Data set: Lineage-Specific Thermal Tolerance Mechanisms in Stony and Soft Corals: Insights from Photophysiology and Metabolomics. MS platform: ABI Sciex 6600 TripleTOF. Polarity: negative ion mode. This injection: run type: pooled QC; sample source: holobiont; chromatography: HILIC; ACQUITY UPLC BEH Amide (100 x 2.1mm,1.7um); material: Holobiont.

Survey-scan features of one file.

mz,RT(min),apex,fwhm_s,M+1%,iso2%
1068.546,1.23,7.9e5,6,-,-
815.499,1.24,1.2e7,13,-,-
555.272,1.24,5.5e6,17,-,-
789.483,1.24,4.0e6,14,-,-
625.270,1.24,1.0e6,3,-,-
530.240,1.24,1.0e6,9,-,-
135.949,1.24,7.8e5,6,-,-
140.986,1.25,4.3e6,44,-,-
794.518,1.25,3.8e6,13,-,-
599.185,1.25,1.7e6,11,-,-
377.215,1.25,1.6e6,10,-,-
477.172,1.25,1.5e6,11,-,-
949.594,1.25,1.3e6,11,-,-
436.274,1.25,1.1e6,12,-,-
148.040,1.25,9.1e5,6,-,-
387.148,1.27,5.7e6,9,-,-
383.109,1.27,2.7e6,13,-,-
391.181,1.27,2.5e6,11,-,-
478.147,1.27,1.5e6,9,-,-
580.223,1.27,1.5e6,8,-,-
293.982,1.27,1.2e6,5,-,-
484.121,1.27,9.6e5,5,-,-
311.187,1.28,6.7e6,5,20,-
118.005,1.28,6.7e6,104,-,-
264.088,1.28,6.0e6,15,-,-
73.030,1.28,5.9e6,10,-,-
389.164,1.28,5.2e6,9,21,-
208.000,1.28,2.3e6,71,-,-
613.201,1.28,2.2e6,8,-,-
537.148,1.28,1.8e6,9,-,-
844.581,1.28,1.2e6,19,-,-
170.011,1.28,1.2e6,44,-,-
219.067,1.28,1.2e6,8,-,-
724.233,1.28,1.1e6,7,-,-
526.241,1.28,1.0e6,11,-,-
222.052,1.28,7.8e5,18,-,-
137.036,1.29,1.1e7,7,-,-
304.068,1.29,1.0e7,7,13,6
196.062,1.29,6.8e6,9,12,-
207.045,1.29,6.6e6,14,-,-
337.035,1.29,6.5e6,13,-,-
99.009,1.29,5.2e6,16,-,-
193.051,1.29,2.5e6,18,-,-
693.463,1.29,2.2e6,13,-,-
496.133,1.29,1.7e6,11,-,-
795.520,1.29,1.5e6,9,-,-
176.010,1.29,1.0e6,17,-,-
138.971,1.29,8.2e5,6,-,-
240.052,1.30,3.1e6,11,-,-
384.104,1.30,2.8e6,10,-,-
139.060,1.30,2.0e6,21,-,-
401.120,1.30,1.7e6,7,-,-
454.111,1.30,1.2e6,4,-,-
189.031,1.30,9.3e5,9,-,-
321.110,1.31,8.2e6,12,13,-
180.034,1.31,3.1e6,13,-,-
551.164,1.31,2.7e6,13,-,-
767.329,1.31,2.0e6,10,55,-
187.044,1.31,1.6e6,9,-,-
257.028,1.31,1.0e6,15,-,-
499.132,1.31,9.2e5,4,-,-
179.046,1.31,8.8e5,20,-,-
779.499,1.31,7.2e5,3,-,-
213.052,1.32,6.5e6,10,12,-
161.011,1.32,1.3e6,48,-,-
608.185,1.32,9.7e5,5,-,-
118.965,1.32,8.5e5,34,-,-
901.645,1.32,8.1e5,3,-,-
1067.543,1.32,7.6e5,3,-,-
125.036,1.33,1.0e7,5,-,-
199.134,1.33,7.4e6,6,16,-
692.460,1.33,5.2e6,13,-,-
125.996,1.33,3.5e6,22,-,-
678.444,1.33,2.8e6,13,47,-
113.058,1.33,1.4e6,16,-,-
209.021,1.33,1.1e6,25,-,-
170.997,1.33,1.1e6,7,-,-
236.032,1.33,9.6e5,17,-,-
159.068,1.33,8.5e5,19,-,-
177.031,1.33,8.2e5,11,-,-
282.096,1.33,8.0e5,6,-,-
912.634,1.34,7.1e6,19,-,-
737.452,1.34,6.3e6,15,42,-
276.088,1.34,4.3e6,19,-,-
141.031,1.34,2.4e6,16,-,-
185.043,1.34,1.9e6,16,-,-
403.136,1.34,1.5e6,14,-,-
183.042,1.34,1.4e6,22,-,-
717.386,1.34,1.4e6,9,-,-
371.110,1.34,1.1e6,34,-,-
238.073,1.34,1.0e6,39,-,-
988.616,1.34,9.9e5,8,-,-
231.088,1.34,9.3e5,14,-,-
504.347,1.34,8.9e5,5,-,-
153.067,1.35,1.2e6,15,-,-
395.129,1.35,9.9e5,10,-,-
181.016,1.35,9.0e5,20,-,-
830.570,1.35,8.5e5,12,-,-
193.026,1.35,7.5e5,7,-,-
84.028,1.35,6.5e5,7,-,-
288.073,1.36,7.3e6,19,-,-
431.167,1.36,2.4e6,17,-,-
899.622,1.36,1.5e6,15,-,-
857.604,1.36,1.4e6,37,-,-
610.406,1.36,1.1e6,7,-,-
690.445,1.36,1.1e6,9,-,-
145.016,1.36,9.9e5,15,-,-
206.046,1.36,8.3e5,35,-,-
91.030,1.38,4.2e6,5,-,-
525.238,1.38,3.4e6,17,-,-
582.379,1.38,2.1e6,9,-,-
735.534,1.38,1.4e6,20,-,-
278.053,1.38,1.3e6,12,-,-
739.456,1.38,9.8e5,10,-,-
312.084,1.38,9.4e5,9,-,-
795.611,1.38,9.4e5,18,-,-
664.429,1.39,1.3e7,13,41,9
913.637,1.39,4.5e6,19,29,-
629.318,1.39,2.2e6,19,36,-
192.042,1.39,1.3e6,22,-,-
900.641,1.39,1.1e6,20,-,-
195.103,1.40,6.2e6,12,12,-
627.303,1.40,4.6e6,15,44,-
885.607,1.40,1.3e6,15,-,-
779.584,1.40,1.0e6,15,-,-
234.078,1.40,7.2e5,9,-,-
241.072,1.40,6.6e5,9,-,-
662.413,1.41,3.5e6,13,-,-
315.197,1.41,3.1e6,6,-,-
377.077,1.41,1.3e6,8,-,-
650.413,1.41,1.1e6,11,-,-
495.101,1.41,9.1e5,9,-,-
444.126,1.41,7.9e5,9,-,-
572.418,1.41,6.8e5,7,-,-
333.207,1.42,7.0e6,7,25,-
111.009,1.42,3.8e6,38,-,-
794.608,1.42,1.7e6,20,-,-
85.029,1.42,1.2e6,6,-,-
229.181,1.42,1.0e6,5,-,-
271.207,1.42,1.0e6,4,-,-
394.126,1.43,4.4e6,14,-,-
1073.568,1.43,3.0e6,13,61,-
1071.554,1.43,2.8e6,13,59,-
512.128,1.43,1.4e6,9,-,-
308.973,1.43,1.2e6,10,-,-
182.997,1.43,8.9e5,6,-,-
569.283,1.43,8.3e5,9,-,-
863.489,1.43,6.8e5,3,-,-
393.072,1.44,7.4e6,11,18,-
202.036,1.44,5.9e6,9,-,-
271.057,1.44,1.2e6,23,-,-
310.971,1.44,1.1e6,10,-,-
287.166,1.44,9.7e5,7,-,-
400.100,1.44,9.5e5,5,-,-
154.051,1.44,8.6e5,4,-,-
194.057,1.44,6.6e5,5,-,-
229.047,1.45,9.1e6,9,10,-
197.057,1.45,2.1e6,19,-,-
1045.538,1.45,1.4e6,14,89,-
663.416,1.45,1.4e6,14,-,-
112.004,1.45,1.4e6,15,-,-
813.549,1.45,1.1e6,5,-,-
708.509,1.45,8.1e5,16,-,-
90.010,1.46,1.2e7,44,-,-
868.580,1.46,9.3e6,7,52,17
129.019,1.46,7.1e6,16,-,-
155.046,1.46,7.1e6,18,-,-
750.551,1.46,5.1e6,9,53,-
265.024,1.46,3.9e6,13,-,-
158.046,1.46,2.9e6,11,-,-
567.159,1.46,1.8e6,9,-,-
85.029,1.46,1.6e6,5,-,-
786.530,1.46,1.4e6,7,52,-
267.020,1.46,1.3e6,13,-,-
145.052,1.46,1.2e6,41,-,-
615.180,1.46,7.7e5,7,-,-
553.143,1.46,7.0e5,5,-,-
292.042,1.47,1.1e7,10,9,-
91.030,1.47,5.8e6,6,-,-
305.176,1.47,4.5e6,22,23,-
184.025,1.47,4.3e6,12,-,-
353.030,1.47,3.1e6,9,-,-
1047.553,1.47,2.6e6,12,58,-
898.619,1.47,2.2e6,19,-,-
328.079,1.47,1.4e6,13,-,-
80.014,1.47,1.3e6,19,-,-
320.063,1.47,1.2e6,12,-,-
167.046,1.47,9.2e5,17,-,-
289.076,1.47,9.1e5,13,-,-
722.524,1.47,8.8e5,14,-,-
182.010,1.47,7.1e5,13,-,-
189.031,1.47,6.9e5,9,-,-
761.412,1.47,6.7e5,5,-,-
799.534,1.47,6.0e5,3,-,-
531.357,1.49,7.9e6,15,33,-
854.564,1.49,4.2e6,7,62,29
884.603,1.49,2.5e6,15,-,-
917.620,1.49,1.1e6,13,-,-
781.279,1.49,7.4e5,7,-,-
538.270,1.49,7.2e5,10,-,-
393.301,1.50,3.2e6,7,-,-
681.350,1.50,9.3e5,3,-,-
200.986,1.50,8.4e5,5,-,-
322.078,1.50,8.0e5,5,-,-
148.999,1.50,6.1e5,5,-,-
736.539,1.51,4.0e6,13,49,18
169.062,1.51,1.6e6,36,-,-
305.071,1.51,1.3e6,8,-,-
404.120,1.51,1.3e6,9,-,-
709.517,1.51,8.8e5,13,-,-
277.057,1.51,8.3e5,5,-,-
185.000,1.51,7.9e5,7,-,-
169.016,1.51,7.6e5,27,-,-
158.036,1.51,6.9e5,23,-,-
772.516,1.51,6.7e5,4,-,-
261.186,1.51,6.5e5,5,-,-
680.515,1.51,6.4e5,10,-,-
278.078,1.52,1.4e6,19,-,-
609.350,1.52,1.1e6,19,-,-
133.016,1.52,9.2e5,36,-,-
197.082,1.53,3.4e6,10,-,-
151.040,1.53,3.2e6,8,-,-
447.135,1.53,3.0e6,13,25,-
916.616,1.53,2.0e6,10,-,-
399.106,1.53,1.3e6,29,-,-
144.032,1.53,9.6e5,34,-,-
327.233,1.53,9.6e5,15,-,-
517.342,1.54,7.1e6,9,26,-
629.195,1.54,2.4e6,15,35,-
490.332,1.54,1.8e6,17,-,-
281.176,1.54,1.5e6,14,-,-
319.067,1.54,1.1e6,6,-,-
177.031,1.54,8.3e5,26,-,-
220.062,1.54,8.2e5,22,-,-
350.205,1.54,7.4e5,7,-,-
157.015,1.54,6.9e5,9,-,-
117.029,1.54,6.4e5,8,-,-
830.578,1.54,6.3e5,9,-,-
137.036,1.55,1.2e7,10,8,-
249.037,1.55,2.8e6,11,-,-
169.087,1.55,1.7e6,9,-,-
951.573,1.55,1.1e6,16,58,-
123.020,1.55,1.0e6,30,-,-
341.085,1.55,7.8e5,15,-,-
171.049,1.55,6.9e5,6,-,-
148.015,1.55,6.4e5,7,-,-
200.057,1.56,8.5e6,19,10,-
733.380,1.56,3.3e6,13,37,-
421.273,1.56,2.6e6,10,-,-
85.029,1.56,2.3e6,11,-,-
380.110,1.56,1.6e6,19,-,-
183.103,1.56,1.4e6,5,-,-
233.057,1.56,1.0e6,19,-,-
133.041,1.56,8.7e5,28,-,-
741.521,1.56,8.2e5,22,-,-
177.041,1.57,2.0e6,8,-,-
603.251,1.57,1.5e6,11,-,-
189.006,1.57,1.2e6,41,-,-
474.299,1.57,9.0e5,10,-,-
545.199,1.57,7.2e5,9,-,-
656.232,1.57,7.1e5,19,-,-
227.068,1.57,7.0e5,27,-,-
250.072,1.59,3.7e6,18,-,-
223.036,1.59,1.4e6,58,-,-
283.192,1.59,1.3e6,17,-,-
322.923,1.59,9.4e5,20,-,-
463.303,1.59,8.8e5,14,-,-
83.001,1.59,7.3e5,10,-,-
206.004,1.59,6.4e5,17,-,-
237.089,1.59,6.3e5,10,-,-
242.067,1.60,1.1e7,24,13,-
98.025,1.60,6.7e6,18,-,-
138.020,1.60,6.7e6,24,-,-
80.965,1.60,5.3e6,17,-,-
781.595,1.60,1.3e6,38,-,-
283.264,1.60,1.3e6,12,-,-
566.347,1.60,1.2e6,18,-,-
420.142,1.60,1.1e6,19,-,-
826.598,1.60,1.0e6,9,-,-
97.041,1.60,9.1e5,18,-,-
488.315,1.60,8.9e5,9,-,-
270.062,1.60,7.7e5,7,-,-
668.414,1.60,7.5e5,18,-,-
175.051,1.60,7.3e5,20,-,-
287.089,1.61,2.2e6,9,-,-
100.999,1.61,1.8e6,13,-,-
809.583,1.61,1.1e6,7,-,-
359.223,1.61,1.0e6,12,-,-
278.053,1.61,9.8e5,15,-,-
366.131,1.61,6.9e5,4,-,-
103.030,1.61,6.3e5,8,-,-
489.310,1.62,5.0e6,11,22,-
545.253,1.62,2.1e6,9,30,-
854.629,1.62,2.0e6,8,52,-
109.041,1.62,1.7e6,23,-,-
837.613,1.62,1.7e6,9,60,-
254.034,1.62,1.7e6,16,-,-
858.608,1.62,1.5e6,11,-,-
532.386,1.62,1.4e6,12,-,-
551.344,1.62,1.4e6,6,-,-
303.233,1.62,1.3e6,15,-,-
408.142,1.62,1.3e6,20,-,-
133.052,1.62,1.1e6,32,-,-
366.095,1.62,1.0e6,11,-,-
572.317,1.62,8.0e5,4,-,-
187.026,1.62,7.6e5,9,-,-
147.031,1.62,6.8e5,16,-,-
275.202,1.63,1.4e7,7,19,-
400.145,1.63,1.1e7,15,19,-
255.233,1.63,8.5e6,7,18,-
253.093,1.63,8.1e6,7,12,-
509.276,1.63,5.2e6,7,36,-
117.929,1.63,5.0e6,57,-,-
230.104,1.63,4.9e6,24,15,-
539.290,1.63,4.6e6,11,34,-
273.186,1.63,3.7e6,7,22,-
462.300,1.63,3.1e6,15,-,-
491.322,1.63,2.7e6,5,30,-
301.218,1.63,2.7e6,9,-,-
569.300,1.63,2.3e6,6,-,-
534.329,1.63,2.1e6,6,-,-
935.578,1.63,2.0e6,17,60,-
277.217,1.63,1.9e6,8,-,-
782.617,1.63,1.7e6,9,60,-
588.205,1.63,1.6e6,11,-,-
279.233,1.63,1.3e6,8,-,-
261.099,1.63,1.0e6,24,-,-
509.028,1.63,9.1e5,6,-,-
199.062,1.63,8.7e5,14,-,-
753.564,1.63,8.2e5,13,-,-
841.599,1.63,8.1e5,8,-,-
181.038,1.63,7.9e5,7,-,-
96.046,1.63,7.9e5,8,-,-
324.921,1.63,7.9e5,17,-,-
727.504,1.63,7.5e5,6,-,-
955.542,1.63,7.3e5,7,-,-
139.051,1.63,7.0e5,10,-,-
178.051,1.63,6.5e5,5,-,-
216.088,1.64,7.4e6,18,10,-
460.284,1.64,6.6e6,11,29,-
511.292,1.64,4.8e6,6,32,-
552.282,1.64,4.4e6,7,-,-
554.298,1.64,3.6e6,6,29,-
230.067,1.64,2.8e6,20,-,-
339.120,1.64,2.5e6,10,-,-
269.078,1.64,2.1e6,12,-,-
547.270,1.64,1.4e6,7,-,-
165.092,1.64,1.2e6,9,-,-
124.052,1.64,1.1e6,15,-,-
142.051,1.64,9.1e5,23,-,-
548.408,1.64,9.0e5,12,-,-
608.309,1.64,8.5e5,4,-,-
114.020,1.64,8.1e5,20,-,-
527.300,1.64,7.8e5,5,-,-
287.166,1.64,7.7e5,5,-,-
991.515,1.64,7.4e5,5,-,-
840.613,1.64,7.4e5,9,-,-
518.370,1.64,7.4e5,8,-,-
96.960,1.64,7.0e5,11,-,-
929.527,1.64,6.7e5,7,-,-
321.073,1.64,6.2e5,8,-,-
572.417,1.65,8.6e6,7,37,-
571.313,1.65,2.5e6,6,-,-
115.051,1.65,1.1e6,13,-,-
113.036,1.65,1.0e6,24,-,-
229.196,1.65,9.5e5,4,-,-
325.202,1.65,7.0e5,7,-,-
86.001,1.65,6.7e5,14,-,-
281.249,1.65,6.0e5,9,-,-
106.030,1.66,1.1e6,7,-,-
367.249,1.66,1.0e6,7,-,-
206.022,1.66,9.1e5,30,-,-
784.574,1.66,8.9e5,15,-,-
84.028,1.66,8.7e5,20,-,-
251.202,1.66,8.7e5,5,-,-
475.295,1.66,7.6e5,11,-,-
558.402,1.67,3.7e6,8,38,-
149.036,1.67,3.4e6,10,-,-
239.068,1.67,1.2e6,12,-,-
145.016,1.67,1.0e6,26,-,-
97.004,1.67,7.3e5,22,-,-
103.018,1.67,7.2e5,11,-,-
172.026,1.67,6.0e5,12,-,-
333.058,1.68,3.4e6,6,-,-
635.413,1.68,1.3e6,6,-,-
171.103,1.70,1.1e7,8,12,-
676.429,1.70,5.5e6,5,48,-
568.280,1.70,4.9e6,12,27,-
234.016,1.70,8.8e5,31,-,-
159.043,1.70,8.4e5,16,-,-
132.057,1.70,6.9e5,16,-,-
365.270,1.71,5.0e6,7,23,-
347.259,1.71,1.6e6,7,-,-
195.078,1.71,9.7e5,7,-,-
594.378,1.71,6.9e5,6,-,-
662.413,1.72,4.5e6,6,40,-
1031.522,1.72,1.6e6,13,-,-
174.044,1.72,1.1e6,22,-,-
199.062,1.72,8.1e5,7,-,-
886.555,1.72,6.7e5,5,-,-
